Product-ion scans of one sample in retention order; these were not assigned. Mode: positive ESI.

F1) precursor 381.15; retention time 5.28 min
mass:
157.1011; 171.1172; 173.0957; 187.1124; 189.0907; 197.0963; 199.1122; 201.0906; 203.1063; 211.1119; 213.1273; 215.1068; 217.1221; 229.0862; 229.1223; 239.1071; 243.1010; 243.1379; 257.1166; 271.1328; 275.1280; 285.1122; 289.1470; 299.1271; 303.1232; 317.1380; 321.1351; 331.1192; 335.1490; 345.1334; 345.1711; 349.0932; 349.1364; 363.1447; 363.1834; 381.1555
Relative intensity:
306; 308; 268; 240; 278; 271; 273; 291; 286; 269; 286; 387; 240; 244; 460; 280; 447; 281; 522; 418; 407; 411; 257; 378; 451; 553; 300; 251; 339; 491; 402; 282; 349; 671; 233; 999

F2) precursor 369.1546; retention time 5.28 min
mass:
119.0857; 143.0855; 157.1014; 159.0807; 159.1169; 161.0962; 171.1168; 173.0966; 185.0965; 187.1121; 189.0909; 199.1120; 201.0915; 201.1272; 203.1065; 213.0915; 217.0865; 217.1224; 227.1070; 231.1016; 241.1227; 245.1172; 259.0962; 259.1325; 263.1267; 273.1119; 277.1077; 287.1272; 291.1227; 305.1380; 319.1180; 323.1494; 333.1335; 337.1316; 351.1447; 369.1541
Relative intensity:
385; 406; 467; 502; 386; 440; 453; 440; 562; 430; 556; 522; 415; 394; 586; 462; 452; 689; 569; 699; 389; 999; 555; 557; 519; 874; 425; 683; 873; 838; 439; 424; 709; 468; 918; 582

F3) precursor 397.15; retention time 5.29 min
mass:
114.0915; 173.0963; 185.0961; 187.1117; 189.0914; 199.1116; 201.0909; 203.1065; 213.0915; 215.1073; 227.1068; 229.1221; 231.1018; 241.1226; 245.1169; 255.1018; 259.0959; 259.1322; 273.1114; 287.1270; 291.1219; 301.1057; 301.1422; 305.1372; 315.1216; 319.1169; 333.1327; 333.1688; 337.1272; 347.1125; 351.1436; 361.1253; 361.1678; 365.1223; 379.1349; 397.1468
Relative intensity:
211; 125; 129; 136; 122; 145; 120; 144; 176; 120; 185; 158; 172; 118; 130; 160; 153; 143; 256; 208; 159; 226; 151; 118; 174; 225; 231; 121; 159; 154; 151; 161; 129; 150; 232; 999

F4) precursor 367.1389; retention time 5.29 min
mass:
145.1013; 157.1015; 161.0958; 171.1172; 173.0963; 187.0754; 187.1119; 199.1123; 201.0909; 201.1278; 215.1074; 229.0865; 229.1223; 243.1015; 243.1378; 245.1162; 247.0950; 257.1170; 257.1538; 261.1103; 271.0979; 271.1337; 275.1292; 285.1490; 289.1080; 289.1444; 303.1237; 303.1594; 307.1198; 317.1038; 321.1346; 331.1555; 335.1139; 349.1299; 349.1676; 367.1391
Relative intensity:
210; 231; 205; 225; 345; 226; 268; 213; 295; 207; 396; 298; 316; 378; 285; 227; 227; 268; 215; 257; 273; 285; 349; 308; 356; 263; 466; 313; 216; 209; 330; 314; 207; 392; 447; 999

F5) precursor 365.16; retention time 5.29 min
mass:
157.1016; 161.0964; 171.1167; 173.0962; 185.0961; 187.1120; 195.1171; 199.1116; 203.1063; 213.0910; 213.1276; 215.1072; 217.1220; 227.1069; 227.1430; 229.1211; 231.1012; 241.1228; 245.1165; 255.1381; 259.1320; 269.1171; 273.1138; 273.1473; 283.1326; 287.1287; 301.1081; 301.1430; 305.1418; 319.1177; 319.1547; 329.1385; 333.1410; 347.1130; 347.1507; 365.1623
Relative intensity:
271; 222; 275; 216; 227; 237; 204; 281; 198; 262; 276; 210; 251; 352; 210; 200; 222; 452; 297; 294; 367; 265; 273; 276; 276; 355; 195; 624; 227; 261; 462; 419; 295; 228; 648; 999

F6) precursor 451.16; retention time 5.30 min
mass:
109.0646; 159.0803; 173.0962; 199.1116; 211.1118; 213.0914; 225.0921; 227.1073; 239.1074; 241.1219; 253.0871; 253.1215; 269.1178; 281.1167; 283.1328; 285.1117; 295.1323; 299.1283; 309.1107; 313.1432; 323.1644; 327.1233; 345.1347; 355.1169; 355.1571; 373.1249; 387.1407; 387.1819; 391.1384; 401.1202; 405.1544; 415.1780; 419.1310; 433.1445; 447.3463; 451.1584
Relative intensity:
105; 113; 146; 100; 120; 111; 110; 112; 122; 141; 106; 144; 101; 112; 125; 155; 106; 129; 102; 106; 98; 154; 107; 117; 125; 149; 143; 110; 118; 104; 135; 97; 157; 227; 182; 999

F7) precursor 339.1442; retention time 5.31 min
mass:
119.0857; 133.1011; 145.1012; 157.1014; 159.0808; 159.1167; 161.0963; 171.1167; 173.0963; 175.0753; 177.0907; 187.1119; 189.0908; 191.1065; 201.0910; 201.1277; 205.1223; 215.1070; 219.1019; 229.1222; 233.1168; 243.1016; 247.0942; 247.1302; 257.1169; 261.1120; 275.1281; 279.1237; 289.1086; 293.1385; 303.1225; 303.1584; 307.1216; 321.1335; 321.1703; 339.1447
Relative intensity:
366; 315; 356; 432; 383; 378; 347; 398; 547; 305; 412; 659; 382; 418; 620; 325; 371; 732; 400; 564; 592; 530; 322; 355; 626; 812; 979; 485; 363; 548; 999; 338; 423; 966; 417; 895

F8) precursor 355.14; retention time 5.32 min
mass:
109.0650; 145.1013; 157.1015; 159.0807; 159.1169; 161.0961; 171.1172; 173.0958; 175.1119; 177.0914; 187.1121; 189.0909; 203.1071; 205.1224; 213.0922; 215.1070; 217.0864; 217.1219; 219.1014; 231.1018; 231.1376; 235.0952; 245.1176; 249.1114; 259.0960; 273.1121; 277.1071; 291.1223; 291.1589; 305.1020; 309.1319; 319.1173; 319.1541; 323.1083; 337.1286; 355.1355
Relative intensity:
384; 394; 376; 355; 378; 367; 384; 457; 409; 399; 502; 732; 609; 353; 373; 361; 624; 557; 374; 999; 391; 461; 506; 495; 580; 428; 894; 693; 378; 509; 533; 474; 380; 376; 719; 557

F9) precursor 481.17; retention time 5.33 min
mass:
95.0492; 109.0652; 119.0857; 123.0806; 135.0804; 145.1012; 147.0802; 215.1071; 227.1070; 229.0867; 239.1073; 241.0859; 253.1220; 265.1225; 269.1171; 297.1118; 299.1277; 311.1275; 325.1074; 325.1434; 339.1226; 343.1180; 357.1347; 367.1541; 371.1122; 371.1505; 385.1237; 385.1664; 399.1438; 403.1354; 417.1548; 447.3456; 449.1443; 463.1616; 463.2054; 481.1696
Relative intensity:
160; 187; 198; 158; 156; 168; 161; 179; 187; 171; 217; 171; 219; 184; 230; 205; 170; 236; 172; 158; 177; 160; 214; 185; 179; 201; 272; 204; 187; 235; 230; 263; 270; 225; 160; 999

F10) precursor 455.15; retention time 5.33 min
mass:
109.0647; 173.0965; 185.0962; 189.0916; 199.1119; 201.0912; 213.0921; 217.0869; 220.9548; 225.0919; 227.1069; 231.1009; 243.1010; 253.1239; 269.1172; 271.0998; 271.1290; 285.1116; 299.1281; 313.1065; 313.1429; 317.1021; 331.1202; 331.1545; 341.1382; 345.1339; 359.1101; 359.1490; 377.1196; 391.1318; 391.1830; 419.1773; 423.1293; 437.1446; 447.3469; 455.1450
Relative intensity:
274; 247; 246; 259; 233; 275; 286; 281; 229; 250; 240; 253; 257; 258; 293; 311; 339; 369; 238; 321; 280; 237; 237; 231; 251; 280; 338; 318; 295; 235; 250; 317; 231; 271; 305; 999

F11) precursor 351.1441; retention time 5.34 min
mass:
107.0856; 143.0858; 145.1012; 157.1012; 159.1170; 171.1169; 173.0963; 185.0965; 187.1116; 189.0910; 199.1118; 201.1286; 203.1060; 213.0915; 213.1274; 217.1222; 227.1067; 229.1225; 231.1002; 241.1222; 245.1167; 255.1018; 259.1333; 269.1171; 269.1515; 273.1125; 287.1283; 287.1640; 291.1241; 305.1383; 315.1223; 315.1594; 319.1234; 333.1338; 333.1714; 351.1448
Relative intensity:
175; 183; 192; 277; 175; 233; 210; 334; 186; 201; 274; 208; 258; 288; 199; 280; 357; 189; 254; 250; 437; 227; 386; 216; 178; 396; 512; 218; 290; 554; 305; 279; 248; 577; 268; 999

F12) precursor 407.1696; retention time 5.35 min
mass:
157.1017; 171.1171; 183.1166; 185.0964; 197.0960; 199.1117; 211.1124; 215.1068; 227.1060; 237.1282; 239.1072; 241.0860; 241.1221; 255.1015; 255.1375; 265.1237; 269.1183; 283.1327; 297.1118; 297.1480; 301.1430; 311.1280; 315.1271; 315.1565; 325.1434; 329.1389; 343.1186; 343.1554; 347.1132; 347.1529; 361.1660; 371.1497; 375.1537; 389.1133; 389.1623; 407.1736
Relative intensity:
155; 168; 155; 159; 181; 161; 190; 158; 253; 163; 163; 163; 252; 204; 213; 156; 193; 287; 199; 270; 212; 259; 199; 194; 218; 385; 170; 335; 158; 191; 282; 212; 253; 183; 465; 999

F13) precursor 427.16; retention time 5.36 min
mass:
109.0648; 159.0807; 173.0961; 177.0915; 199.1116; 201.0906; 215.1071; 217.1225; 225.0913; 229.0859; 229.1227; 231.1014; 241.1232; 243.1010; 245.1169; 257.1174; 261.1108; 271.0966; 271.1295; 275.1280; 285.1117; 289.1075; 299.0914; 303.1223; 313.1068; 313.1432; 317.1023; 317.1388; 331.1179; 335.1129; 345.1338; 349.1291; 363.1440; 377.1220; 391.1399; 409.1458
Relative intensity:
481; 511; 597; 508; 581; 488; 809; 553; 462; 552; 586; 536; 466; 747; 492; 559; 560; 575; 480; 526; 769; 667; 637; 891; 558; 497; 684; 583; 999; 470; 715; 861; 654; 801; 509; 690

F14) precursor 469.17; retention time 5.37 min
mass:
83.0494; 95.0492; 109.0650; 161.0960; 171.1170; 175.0756; 201.0916; 213.0909; 225.0913; 227.1077; 229.0862; 231.1018; 239.1069; 241.1226; 243.1018; 253.1221; 259.0966; 269.1176; 285.1122; 295.1320; 299.1280; 303.1234; 313.1074; 327.1226; 327.1593; 341.1390; 345.1334; 355.1178; 359.1131; 359.1498; 373.1269; 391.1378; 419.1320; 447.3475; 451.1509; 469.1664
Relative intensity:
248; 266; 235; 242; 223; 231; 268; 262; 246; 232; 255; 240; 261; 258; 231; 248; 226; 269; 232; 241; 316; 226; 236; 356; 223; 256; 342; 260; 241; 240; 370; 307; 425; 439; 300; 999

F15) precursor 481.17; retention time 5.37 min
mass:
95.0491; 105.0701; 107.0857; 119.0858; 123.0806; 159.0809; 173.0966; 177.0912; 179.0704; 201.0907; 211.1122; 215.1070; 227.1072; 241.1218; 253.1221; 255.1017; 265.1219; 297.1122; 325.1433; 329.1393; 339.1228; 339.1607; 343.1196; 357.1339; 371.1520; 385.1286; 399.1451; 403.1357; 417.1502; 431.1340; 435.1682; 445.1863; 447.3458; 449.1500; 463.1568; 481.1671
Relative intensity:
112; 127; 117; 134; 118; 106; 113; 108; 109; 118; 111; 130; 110; 109; 151; 103; 118; 112; 145; 119; 106; 104; 116; 147; 173; 157; 151; 221; 190; 126; 116; 156; 215; 150; 140; 999

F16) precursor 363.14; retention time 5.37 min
mass:
157.1013; 169.1012; 171.1169; 183.1167; 189.0910; 195.1168; 197.0957; 197.1327; 199.1115; 201.0905; 211.1119; 213.1278; 215.1063; 225.1270; 229.1222; 239.1078; 243.0987; 243.1361; 253.1227; 257.1163; 257.1545; 271.1328; 281.1532; 285.1122; 285.1486; 299.1277; 299.1635; 303.1234; 317.1386; 319.1659; 327.1220; 327.1621; 331.1240; 345.1342; 345.1733; 363.1441
Relative intensity:
140; 133; 137; 154; 155; 130; 176; 131; 144; 148; 226; 139; 173; 136; 198; 168; 137; 138; 133; 254; 151; 241; 139; 192; 132; 292; 186; 159; 315; 150; 148; 187; 164; 335; 306; 999

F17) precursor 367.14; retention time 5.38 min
mass:
119.0855; 145.1014; 157.1012; 159.0806; 171.1168; 173.0961; 187.1118; 199.1120; 201.0912; 201.1276; 203.1063; 215.1069; 217.1223; 229.0865; 229.1224; 243.1016; 243.1382; 245.1173; 257.1169; 261.1108; 271.0952; 271.1314; 275.1267; 285.1463; 289.1052; 289.1413; 303.1217; 303.1571; 307.1166; 321.1315; 331.1154; 331.1522; 335.1126; 349.1266; 349.1644; 367.1355
Relative intensity:
207; 204; 259; 212; 228; 279; 240; 276; 271; 209; 211; 398; 213; 253; 392; 350; 326; 211; 310; 328; 277; 266; 278; 258; 427; 321; 405; 319; 255; 376; 264; 306; 277; 462; 397; 999

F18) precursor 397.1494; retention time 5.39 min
mass:
114.0914; 173.0965; 187.1119; 189.0910; 203.1067; 213.0915; 215.1070; 217.0861; 227.1067; 229.1223; 231.1019; 241.0858; 241.1224; 245.1167; 255.1024; 259.0959; 259.1336; 273.1121; 287.0923; 287.1281; 291.1224; 301.1070; 301.1430; 305.1392; 315.1251; 315.1530; 319.1182; 333.1333; 333.1700; 347.1138; 351.1452; 361.1256; 361.1671; 365.1227; 379.1341; 397.1481
Relative intensity:
329; 314; 312; 271; 258; 296; 272; 304; 340; 288; 362; 259; 269; 347; 294; 302; 248; 424; 262; 276; 372; 408; 250; 240; 282; 270; 458; 413; 258; 320; 280; 275; 263; 271; 350; 999

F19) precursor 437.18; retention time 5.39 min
mass:
157.1015; 201.0908; 211.1125; 227.1076; 229.1214; 239.1074; 241.1224; 253.1221; 255.1395; 257.1176; 267.1014; 267.1384; 269.1180; 271.1324; 281.1173; 285.1122; 285.1486; 295.1326; 299.1274; 313.1068; 313.1431; 323.1270; 327.1230; 327.1599; 331.1531; 341.1390; 355.1540; 359.1103; 359.1508; 373.1696; 387.1491; 401.1615; 405.1207; 405.1674; 419.1323; 419.1769
Relative intensity:
551; 654; 639; 580; 601; 659; 663; 746; 556; 658; 565; 765; 615; 550; 646; 602; 681; 800; 845; 876; 988; 618; 691; 609; 556; 999; 922; 771; 851; 798; 680; 969; 590; 678; 693; 975

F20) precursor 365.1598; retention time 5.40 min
mass:
145.1012; 157.1012; 159.0806; 171.1170; 173.0961; 185.0962; 187.1124; 189.0909; 199.1117; 201.0905; 213.0916; 213.1274; 215.1070; 217.1214; 227.1066; 241.1224; 245.1163; 255.1014; 255.1381; 259.0953; 259.1329; 269.1175; 273.1125; 273.1484; 283.1329; 287.1278; 301.1075; 301.1429; 305.1396; 315.1234; 319.1174; 319.1548; 329.1387; 333.1402; 347.1502; 365.1608
Relative intensity:
228; 315; 237; 365; 281; 321; 269; 220; 377; 261; 259; 317; 320; 226; 325; 436; 332; 238; 366; 265; 404; 363; 294; 323; 359; 461; 274; 722; 306; 257; 235; 500; 447; 364; 795; 999

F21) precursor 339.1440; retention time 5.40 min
mass:
119.0857; 145.1012; 157.1013; 159.0807; 159.1167; 161.0960; 171.1166; 173.0963; 175.1114; 177.0909; 187.1120; 189.0912; 189.1277; 191.1065; 201.0910; 203.1069; 205.0850; 205.1221; 215.1070; 219.1018; 229.0869; 229.1221; 233.1171; 243.1015; 247.1322; 257.1174; 261.1119; 275.1279; 279.1238; 289.1074; 293.1388; 303.1226; 303.1597; 307.1208; 321.1340; 339.1452
Relative intensity:
301; 394; 249; 392; 280; 278; 278; 508; 253; 298; 432; 251; 252; 346; 484; 299; 254; 330; 734; 433; 284; 371; 501; 444; 360; 340; 604; 673; 326; 355; 535; 437; 281; 327; 779; 999

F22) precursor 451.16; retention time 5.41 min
mass:
199.1113; 201.0906; 213.0904; 223.1110; 225.0920; 239.1078; 253.1227; 257.1161; 267.1029; 283.1316; 285.1110; 295.1306; 309.1103; 309.1475; 313.1413; 327.1276; 327.1579; 337.1409; 341.1380; 345.1322; 355.1181; 355.1516; 359.1525; 369.1338; 369.1722; 373.1263; 387.1420; 391.1392; 405.1525; 415.1266; 415.1836; 419.1311; 433.1408; 433.1928; 447.3469; 451.1564
Relative intensity:
109; 96; 94; 95; 102; 103; 108; 134; 116; 145; 107; 108; 95; 112; 110; 120; 117; 104; 146; 117; 138; 116; 106; 115; 124; 123; 142; 128; 140; 127; 120; 140; 187; 102; 172; 999

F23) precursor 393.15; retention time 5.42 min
mass:
151.0757; 157.1013; 173.0962; 183.1163; 185.0961; 197.1328; 213.1280; 215.1080; 223.1130; 225.1279; 227.1068; 241.1228; 243.1375; 245.1154; 255.1019; 255.1381; 269.1173; 269.1499; 273.1127; 283.1329; 287.1278; 297.1119; 301.1081; 301.1438; 311.1273; 315.1226; 329.1388; 329.1748; 333.1344; 343.1190; 347.1501; 357.1333; 357.1710; 361.1350; 375.1452; 393.1546
Relative intensity:
159; 122; 123; 129; 123; 131; 143; 124; 120; 130; 169; 208; 118; 120; 158; 149; 229; 127; 135; 216; 167; 188; 130; 159; 132; 204; 278; 133; 162; 128; 234; 170; 134; 195; 356; 999

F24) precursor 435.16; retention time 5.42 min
mass:
109.0649; 135.0806; 147.0805; 157.1012; 161.0963; 199.1120; 209.0967; 211.1125; 213.0910; 223.1122; 227.1065; 255.1382; 265.1215; 269.1190; 269.1523; 279.1375; 283.1335; 297.1122; 297.1479; 311.1278; 311.1640; 315.1235; 325.1439; 329.1389; 339.1234; 343.1560; 353.1387; 357.1316; 371.1501; 375.1481; 389.1607; 399.1378; 399.1821; 403.1432; 417.1520; 435.1650
Relative intensity:
86; 99; 93; 97; 96; 89; 89; 102; 88; 87; 100; 89; 110; 116; 91; 93; 127; 112; 102; 158; 102; 108; 150; 114; 125; 112; 122; 151; 214; 108; 166; 101; 91; 153; 275; 999

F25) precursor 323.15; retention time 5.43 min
mass:
131.0855; 133.1009; 145.1011; 147.0804; 157.1015; 159.0806; 159.1170; 161.0963; 171.1169; 173.0959; 173.1326; 175.0751; 175.1119; 185.0964; 189.0912; 189.1271; 199.1118; 203.1066; 213.1273; 217.0864; 217.1226; 227.1064; 231.1007; 231.1377; 245.0797; 245.1165; 259.1331; 263.0928; 263.1254; 277.1076; 277.1436; 287.1274; 291.1337; 305.1388; 305.1749; 323.1532
Relative intensity:
241; 296; 305; 326; 354; 259; 332; 306; 406; 354; 237; 256; 323; 271; 404; 246; 371; 468; 244; 343; 600; 248; 358; 453; 298; 540; 632; 234; 300; 317; 606; 456; 342; 704; 262; 999

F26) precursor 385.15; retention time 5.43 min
mass:
109.0646; 119.0855; 163.0757; 173.0959; 177.0908; 187.0754; 187.1120; 189.0912; 191.1068; 193.0859; 201.0911; 203.1064; 205.0849; 215.1064; 219.1013; 229.0865; 229.1220; 233.0800; 233.1163; 243.1010; 245.1169; 247.0962; 257.1171; 261.1116; 271.0966; 275.0924; 275.1243; 279.1232; 289.1071; 289.1429; 307.1171; 321.1333; 335.1134; 339.1407; 349.1274; 367.1346
Relative intensity:
451; 565; 530; 577; 474; 614; 567; 620; 550; 485; 751; 579; 620; 575; 864; 681; 605; 450; 579; 650; 524; 790; 519; 938; 532; 543; 528; 577; 999; 500; 968; 768; 737; 476; 491; 589

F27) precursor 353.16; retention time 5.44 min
mass:
119.0855; 157.1011; 159.0808; 159.1168; 173.0961; 187.0755; 187.1120; 189.0908; 191.1066; 201.0909; 201.1275; 203.1067; 215.1071; 219.1005; 229.0869; 229.1227; 233.1171; 243.1006; 243.1382; 247.0960; 247.1332; 257.1172; 261.1133; 261.1483; 271.1328; 275.0917; 275.1277; 289.1434; 293.1374; 303.1235; 307.1178; 307.1539; 317.1386; 321.1404; 335.1498; 353.1625
Relative intensity:
346; 403; 378; 393; 496; 374; 538; 358; 338; 584; 408; 430; 554; 379; 411; 743; 402; 472; 530; 450; 523; 513; 394; 376; 555; 364; 670; 790; 349; 390; 385; 506; 662; 508; 999; 848

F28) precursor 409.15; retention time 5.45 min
mass:
157.1011; 197.0961; 213.1270; 215.1064; 225.1277; 227.1074; 229.1219; 239.1073; 241.1227; 243.1016; 253.1232; 257.1168; 267.1362; 271.0980; 271.1305; 285.1116; 285.1475; 299.1273; 303.1222; 313.1061; 313.1423; 317.1385; 327.1218; 327.1589; 331.1172; 331.1541; 345.1337; 345.1706; 349.1286; 363.1433; 373.1219; 373.1684; 377.1228; 391.1339; 391.1777; 409.1469
Relative intensity:
153; 149; 147; 212; 136; 161; 174; 188; 165; 187; 146; 182; 143; 169; 172; 234; 164; 198; 193; 203; 198; 181; 136; 163; 254; 145; 225; 155; 156; 171; 155; 230; 165; 289; 167; 999

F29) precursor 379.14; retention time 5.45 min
mass:
157.1016; 171.1170; 183.1169; 185.0957; 199.1121; 211.1127; 213.0910; 213.1277; 215.1069; 227.1077; 241.1224; 245.1168; 255.1019; 255.1376; 259.0961; 259.1332; 269.1173; 269.1518; 273.1126; 273.1452; 283.1327; 287.1282; 297.1483; 301.1072; 301.1437; 315.1228; 315.1589; 319.1529; 333.1335; 333.1711; 343.1176; 343.1551; 347.1135; 361.1278; 361.1668; 379.1375
Relative intensity:
130; 116; 112; 134; 130; 108; 139; 125; 118; 174; 190; 110; 166; 137; 114; 119; 127; 123; 152; 118; 150; 150; 167; 157; 173; 157; 243; 129; 176; 143; 119; 210; 137; 219; 274; 999

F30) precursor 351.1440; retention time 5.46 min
mass:
145.1012; 157.1013; 159.1171; 171.1168; 173.0964; 183.1163; 185.0961; 187.1115; 189.0912; 199.1118; 203.1063; 213.0920; 213.1270; 215.1067; 217.0867; 217.1221; 227.1070; 231.1013; 241.1222; 243.1384; 245.1167; 255.1017; 259.0955; 259.1330; 269.1198; 273.1124; 287.1279; 287.1638; 291.1241; 305.1380; 315.1225; 315.1587; 319.1222; 333.1333; 333.1712; 351.1448
Relative intensity:
189; 287; 196; 275; 194; 165; 252; 183; 169; 272; 257; 196; 200; 166; 181; 270; 333; 315; 257; 191; 374; 215; 164; 287; 184; 376; 403; 236; 265; 377; 244; 234; 204; 503; 234; 999

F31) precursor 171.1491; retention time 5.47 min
mass:
83.0856; 89.0710; 171.1492
Relative intensity:
124; 771; 999

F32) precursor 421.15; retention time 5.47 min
mass:
157.1015; 173.0962; 189.0908; 199.1119; 211.1120; 213.0900; 223.1130; 227.1076; 241.1228; 253.1227; 255.1390; 269.1178; 269.1508; 279.1378; 283.1331; 297.1123; 297.1485; 301.1443; 311.1288; 315.1226; 315.1592; 325.1461; 329.1403; 339.1602; 343.1177; 343.1629; 357.1364; 357.1711; 375.1412; 385.1237; 385.1668; 389.1235; 389.1714; 403.1394; 403.1841; 421.1487
Relative intensity:
106; 99; 102; 127; 127; 98; 102; 113; 156; 108; 114; 114; 108; 97; 118; 137; 143; 123; 106; 122; 96; 105; 111; 123; 146; 109; 133; 151; 129; 103; 119; 130; 108; 134; 253; 999

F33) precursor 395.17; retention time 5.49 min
mass:
157.1011; 173.0967; 189.0909; 197.0961; 201.0906; 211.1117; 215.1072; 225.1279; 229.0864; 229.1223; 239.1073; 243.1009; 243.1384; 253.1231; 257.0806; 257.1166; 271.1326; 285.1123; 285.1448; 289.1432; 299.1274; 303.1232; 313.1429; 317.1017; 317.1386; 331.1185; 331.1541; 335.1516; 345.1350; 349.1263; 349.1653; 359.1494; 363.1509; 377.1167; 377.1610; 395.1727
Relative intensity:
392; 368; 362; 314; 388; 347; 384; 345; 346; 483; 306; 436; 433; 413; 330; 517; 614; 372; 364; 489; 579; 407; 571; 317; 529; 336; 722; 314; 449; 320; 349; 562; 429; 324; 728; 999

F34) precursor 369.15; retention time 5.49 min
mass:
145.1011; 157.1011; 159.0807; 171.1167; 173.0963; 175.0756; 175.1113; 185.0966; 187.1117; 189.0906; 199.1118; 203.1067; 213.0914; 215.1066; 217.0858; 217.1219; 227.1074; 231.1018; 233.1174; 245.1178; 249.1099; 255.1016; 259.0967; 259.1328; 263.1256; 273.1121; 277.1076; 277.1423; 287.1275; 291.1227; 305.1382; 319.1178; 323.1500; 333.1329; 351.1442; 369.1492
Relative intensity:
404; 389; 424; 420; 436; 423; 427; 479; 498; 500; 480; 752; 540; 385; 470; 591; 592; 733; 410; 872; 397; 402; 459; 627; 386; 821; 412; 483; 623; 748; 999; 562; 571; 723; 845; 676

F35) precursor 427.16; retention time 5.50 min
mass:
95.0491; 171.1173; 173.0961; 185.0958; 201.0912; 203.1059; 211.1125; 215.1074; 217.1229; 227.1075; 229.0866; 229.1219; 239.1086; 243.1011; 245.1170; 257.1168; 259.1330; 271.0987; 285.1119; 285.1481; 287.1276; 289.1065; 299.1271; 303.1222; 317.1014; 317.1387; 331.1176; 331.1540; 349.1293; 359.1104; 363.1429; 377.1172; 391.1326; 395.1297; 409.1456; 427.1552
Relative intensity:
387; 452; 432; 459; 518; 379; 382; 397; 374; 460; 488; 451; 368; 586; 446; 619; 372; 432; 495; 392; 394; 467; 407; 684; 548; 427; 772; 380; 575; 583; 674; 414; 377; 431; 418; 999

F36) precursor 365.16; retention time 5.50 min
mass:
119.0856; 145.1013; 157.1010; 159.0808; 171.1169; 173.0964; 185.0960; 187.1115; 199.1113; 203.1062; 213.0923; 213.1276; 215.1069; 227.1068; 229.1220; 231.1019; 241.1224; 245.1171; 255.1022; 255.1380; 259.0947; 259.1325; 269.1172; 273.1129; 273.1471; 283.1324; 287.1276; 301.1097; 301.1433; 305.1399; 315.1230; 319.1544; 329.1384; 333.1412; 347.1499; 365.1614
Relative intensity:
190; 199; 244; 195; 261; 248; 220; 260; 301; 186; 229; 268; 262; 362; 209; 206; 389; 224; 192; 324; 201; 372; 295; 238; 219; 220; 466; 186; 471; 254; 194; 464; 430; 229; 526; 999

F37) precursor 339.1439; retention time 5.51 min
mass:
145.1012; 147.0809; 157.1015; 159.0806; 159.1166; 161.0963; 163.0755; 171.1168; 173.0962; 177.0909; 187.1114; 191.1067; 201.0912; 205.0857; 205.1225; 215.1074; 219.1012; 229.0875; 229.1226; 233.1171; 243.1014; 247.1318; 257.1171; 257.1532; 261.1123; 275.1279; 275.1635; 279.1236; 289.1071; 293.1384; 303.1227; 303.1589; 307.1186; 321.1338; 321.1703; 339.1434
Relative intensity:
366; 304; 301; 348; 301; 314; 320; 347; 629; 335; 456; 434; 539; 302; 372; 759; 597; 293; 400; 726; 503; 418; 327; 327; 730; 717; 325; 523; 463; 592; 418; 414; 485; 720; 374; 999

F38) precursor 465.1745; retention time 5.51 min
mass:
107.0855; 109.0651; 119.0854; 135.0805; 159.0807; 173.0961; 209.0967; 213.0913; 239.1069; 253.1227; 267.1026; 267.1384; 269.1174; 295.1324; 299.1279; 309.1115; 313.1433; 323.1280; 327.1233; 337.1439; 341.1388; 355.1190; 355.1541; 369.1330; 383.1486; 387.1415; 401.1598; 405.1570; 415.1416; 419.1725; 429.1527; 429.1942; 433.1518; 447.1639; 447.3449; 465.1812
Relative intensity:
138; 161; 117; 137; 147; 130; 116; 155; 130; 135; 133; 187; 119; 177; 137; 149; 141; 132; 142; 114; 162; 127; 134; 143; 135; 236; 189; 183; 138; 122; 127; 119; 245; 270; 190; 999

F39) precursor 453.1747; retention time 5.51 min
mass:
107.0856; 109.0649; 119.0856; 131.0856; 183.1172; 213.0916; 215.1068; 225.1275; 227.1083; 241.1239; 255.1022; 255.1374; 269.1175; 283.0964; 283.1326; 287.1278; 297.1120; 297.1484; 299.1275; 311.1268; 315.1222; 329.1384; 339.1224; 343.1180; 343.1559; 357.1337; 361.1305; 371.1501; 375.1458; 389.1631; 403.1389; 407.1725; 417.1489; 421.1533; 435.1659; 447.3453
Relative intensity:
473; 450; 422; 420; 425; 479; 474; 498; 582; 510; 556; 442; 607; 501; 741; 478; 637; 539; 424; 674; 576; 999; 448; 646; 411; 851; 421; 573; 811; 739; 659; 407; 566; 500; 872; 894

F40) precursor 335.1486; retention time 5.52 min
mass:
143.0857; 145.1009; 157.1012; 159.0805; 159.1172; 161.0963; 169.1015; 171.1172; 173.0961; 183.1167; 185.0963; 185.1326; 187.1113; 199.1120; 201.0903; 201.1275; 211.1121; 215.1064; 217.1214; 225.1269; 229.1219; 239.1067; 243.0990; 243.1369; 253.1219; 257.1167; 271.1330; 271.1683; 273.1487; 275.1290; 289.1432; 299.1278; 303.1299; 317.1390; 317.1759; 335.1502
Relative intensity:
134; 135; 236; 150; 177; 135; 148; 169; 200; 189; 200; 146; 165; 137; 199; 205; 187; 293; 133; 172; 383; 140; 170; 276; 135; 254; 361; 127; 133; 191; 382; 219; 173; 418; 198; 999

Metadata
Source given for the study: environmental samples
MS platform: Q Exactive
This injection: latitude and longitude as deposited: 34.85 N, 121.40 W; extract: PPL solid-phase extraction, methanol elution; material: seawater dissolved organic matter; method: C18 reverse phase, positive ESI, Q Exactive
Data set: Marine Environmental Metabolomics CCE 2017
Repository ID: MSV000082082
